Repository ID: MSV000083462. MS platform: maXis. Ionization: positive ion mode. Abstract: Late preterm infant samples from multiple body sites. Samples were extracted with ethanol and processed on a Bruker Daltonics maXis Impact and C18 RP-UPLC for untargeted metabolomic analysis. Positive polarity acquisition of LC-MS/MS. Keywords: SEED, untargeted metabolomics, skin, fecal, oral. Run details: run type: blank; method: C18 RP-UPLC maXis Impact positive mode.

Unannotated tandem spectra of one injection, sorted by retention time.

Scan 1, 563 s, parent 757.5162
184.0761 9
757.5187 100

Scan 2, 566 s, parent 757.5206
184.0718 4
337.1032 5
757.5171 100

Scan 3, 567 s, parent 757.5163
184.0727 6
755.4615 5
757.5186 100

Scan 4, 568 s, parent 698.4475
337.1038 8
384.3270 8
675.4561 5
675.9656 5
698.4490 100

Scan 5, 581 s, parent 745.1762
117.0909 7
175.1315 6
313.1935 5
496.3271 6
745.1760 100

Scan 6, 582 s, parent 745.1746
99.0794 4
117.0912 4
197.1178 4
496.3341 5
745.1761 100

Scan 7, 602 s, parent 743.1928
117.0895 56
155.0801 66
157.1185 69
233.1765 51
342.2173 90
380.2457 100
409.2708 57
496.3280 60
496.8246 82
505.3357 53
525.3417 51
525.8478 56

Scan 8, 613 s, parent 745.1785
108.0864 5
117.0929 7
137.1073 3
175.1323 4
232.1155 3
249.0635 4
351.2260 4
409.7708 4
525.3478 5
745.1746 100

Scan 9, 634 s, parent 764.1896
467.3087 9
583.3902 9
612.9253 7
764.1896 100

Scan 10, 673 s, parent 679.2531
115.9676 6
270.8703 6
288.8810 9
289.8785 5
290.8825 6
337.1034 43
338.1082 7
365.1345 100
366.1390 27
677.4049 17

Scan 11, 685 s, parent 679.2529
270.8708 8
288.8805 6
337.1032 38
338.1101 10
365.1364 100
366.1372 20
438.2941 5
677.4067 12

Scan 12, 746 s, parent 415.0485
105.0340 30
106.0350 3
149.0596 100
150.0598 7
150.9852 12
168.9936 7
177.0033 4
194.9731 2
195.0109 9
212.9851 11
220.9894 4
230.9959 7
237.0054 2
239.0004 22
240.0034 2
257.0006 2
265.0168 4
266.9941 2
283.0272 29
284.0267 5
